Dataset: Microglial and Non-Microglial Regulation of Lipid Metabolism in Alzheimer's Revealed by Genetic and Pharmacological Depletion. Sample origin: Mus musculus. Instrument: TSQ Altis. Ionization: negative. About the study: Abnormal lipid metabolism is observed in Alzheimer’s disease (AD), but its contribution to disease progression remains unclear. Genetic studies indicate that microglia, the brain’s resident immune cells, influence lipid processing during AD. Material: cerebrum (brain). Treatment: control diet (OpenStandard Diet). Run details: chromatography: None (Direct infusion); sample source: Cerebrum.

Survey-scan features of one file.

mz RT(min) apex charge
815.8 0.65 3.9e4 -
938.3 0.65 3.7e4 -
732.4 0.65 3.7e4 -
902.9 0.65 3.5e4 -
940.9 0.65 2.1e4 -
693.5 0.67 1.0e5 -
749.4 0.67 8.0e4 -
820.5 0.67 6.6e4 -
743.6 0.67 6.3e4 -
782.6 0.67 6.0e4 -
714.1 0.67 5.7e4 -
611.1 0.67 5.1e4 -
823.8 0.67 4.4e4 -
827.1 0.67 4.4e4 -
877.7 0.67 4.3e4 -
957.6 0.67 4.1e4 -
892.2 0.67 4.1e4 -
651.7 0.67 4.1e4 -
802.4 0.67 3.5e4 -
997.4 0.67 3.4e4 -
911.5 0.67 3.1e4 -
946.8 0.67 2.6e4 1
960.6 0.67 2.5e4 -
778.5 0.68 1.1e5 -
660.7 0.68 6.1e4 -
935.8 0.68 4.1e4 -
913.1 0.68 3.5e4 -
974.3 0.68 2.8e4 -
721.0 0.69 7.3e4 -
718.9 0.69 6.4e4 -
820.8 0.69 5.7e4 -
783.6 0.69 4.9e4 -
811.3 0.69 4.9e4 -
870.3 0.69 4.6e4 -
803.6 0.69 4.5e4 -
831.5 0.69 4.2e4 -
733.0 0.69 4.0e4 -
624.6 0.69 3.8e4 -
956.8 0.69 3.3e4 -
964.6 0.69 3.2e4 -
828.4 0.69 3.0e4 -
931.6 0.69 2.7e4 -
955.4 0.69 2.4e4 -
996.7 0.69 2.3e4 -
754.2 0.71 7.0e4 -
799.2 0.71 6.3e4 1
844.6 0.71 6.3e4 -
709.1 0.71 5.7e4 -
986.6 0.71 5.0e4 -
650.6 0.71 4.6e4 -
894.4 0.71 4.3e4 -
920.7 0.71 3.8e4 -
909.8 0.71 2.8e4 -
962.1 0.71 2.7e4 -
711.8 0.72 5.4e4 -
657.6 0.72 5.3e4 -
715.5 0.72 5.0e4 -
681.3 0.72 4.8e4 -
740.4 0.72 4.2e4 -
982.6 0.72 4.0e4 -
922.6 0.72 3.9e4 -
924.5 0.72 3.7e4 -
901.5 0.72 3.5e4 -
734.4 0.72 3.4e4 -
816.9 0.72 3.4e4 -
831.1 0.72 3.2e4 -
998.9 0.72 3.2e4 -
995.1 0.72 3.1e4 -
725.5 0.74 6.3e4 -
652.9 0.74 5.9e4 -
737.5 0.74 5.9e4 -
952.8 0.74 4.4e4 -
925.6 0.74 4.2e4 -
873.5 0.74 4.2e4 -
868.1 0.74 3.4e4 -
621.7 0.74 3.0e4 -
992.8 0.74 2.7e4 -
634.0 0.74 2.6e4 -
965.7 0.74 2.3e4 -
810.3 0.75 5.8e4 -
805.5 0.75 4.9e4 -
609.4 0.75 4.6e4 -
918.6 0.75 4.6e4 -
941.5 0.75 4.4e4 -
968.3 0.75 3.7e4 -
940.4 0.75 2.9e4 -
980.9 0.75 2.9e4 -
826.2 0.75 2.6e4 -
773.5 0.76 8.0e4 -
824.4 0.76 6.2e4 -
944.4 0.76 5.9e4 -
683.5 0.76 5.5e4 -
648.7 0.76 5.3e4 -
626.3 0.76 5.0e4 -
819.6 0.76 4.4e4 -
974.7 0.76 3.9e4 -
829.5 0.76 3.5e4 -
986.0 0.76 2.8e4 -
996.1 0.76 2.7e4 -
936.3 0.76 2.5e4 -
984.4 0.76 2.3e4 -
993.4 0.76 2.0e4 -
603.3 0.78 5.6e4 -
663.9 0.78 5.4e4 -
696.7 0.78 5.4e4 -
611.6 0.78 5.0e4 -
785.4 0.78 4.6e4 -
793.7 0.78 4.2e4 -
814.7 0.78 4.2e4 -
927.1 0.78 3.6e4 -
943.5 0.78 3.5e4 -
990.5 0.78 3.4e4 -
602.3 0.79 5.9e4 -
689.6 0.79 5.4e4 -
657.1 0.79 5.2e4 -
713.2 0.79 4.9e4 -
699.0 0.79 4.2e4 -
669.4 0.79 4.2e4 -
608.1 0.79 4.0e4 -
868.9 0.79 3.8e4 -
631.3 0.79 3.8e4 -
843.1 0.79 3.7e4 -
852.1 0.79 3.5e4 -
959.0 0.79 3.0e4 -
970.1 0.79 3.0e4 -
905.9 0.79 2.4e4 -
744.1 0.80 8.1e4 -
718.0 0.80 6.2e4 -
830.6 0.80 5.8e4 1
625.5 0.80 5.6e4 -
858.5 0.80 4.8e4 -
671.0 0.80 4.4e4 -
699.8 0.80 4.1e4 -
690.5 0.80 4.0e4 -
816.2 0.80 4.0e4 -
913.7 0.80 4.0e4 -
801.4 0.80 3.8e4 -
606.6 0.80 3.7e4 -
629.4 0.80 3.6e4 -
734.9 0.80 3.3e4 -
907.9 0.80 3.3e4 1
977.7 0.80 3.3e4 -
826.6 0.80 3.3e4 -
771.1 0.82 6.3e4 -
659.0 0.82 6.3e4 -
634.9 0.82 5.8e4 -
661.4 0.82 5.6e4 -
843.9 0.82 3.7e4 -
917.1 0.82 3.5e4 -
941.1 0.82 3.5e4 -
988.1 0.82 2.8e4 -
873.0 0.82 2.1e4 -
689.0 0.83 6.9e4 -
863.9 0.83 4.0e4 -
930.3 0.83 3.6e4 -
994.8 0.83 2.7e4 -
754.5 0.84 6.5e4 -
935.3 0.84 3.8e4 -
859.0 0.84 3.8e4 -
666.6 0.84 3.7e4 -
847.3 0.84 3.5e4 -
642.4 0.84 3.1e4 -
992.0 0.84 2.6e4 -
979.4 0.84 2.2e4 -
985.3 0.84 1.3e4 -
637.8 0.86 5.1e4 -
739.4 0.86 5.0e4 -
740.7 0.86 4.9e4 -
829.2 0.86 4.1e4 -
915.1 0.86 3.5e4 -
897.7 0.86 3.4e4 -
950.4 0.86 2.5e4 -
940.0 0.86 1.9e4 -
693.1 0.87 9.2e4 -
906.9 0.87 4.9e4 -
656.7 0.87 4.4e4 -
951.7 0.87 3.7e4 -
964.0 0.87 3.4e4 -
664.2 0.87 3.3e4 -
896.8 0.87 2.7e4 -
923.1 0.87 1.7e4 -
682.2 0.88 5.0e4 -
694.6 0.88 4.7e4 -
927.2 0.88 3.1e4 -
847.7 0.90 5.3e4 -
601.5 0.90 5.2e4 -
743.8 0.90 5.0e4 -
643.6 0.90 4.8e4 -
849.8 0.90 4.5e4 -
989.9 0.90 3.1e4 -
738.9 0.91 6.9e4 -
884.8 0.91 4.0e4 -
935.9 0.91 3.2e4 1
701.4 0.92 6.9e4 1
813.1 0.92 4.3e4 -
892.3 0.92 3.1e4 -
692.5 0.92 2.9e4 -
983.4 0.92 1.8e4 -
911.5 0.92 1.8e4 -
922.0 0.95 2.9e4 -
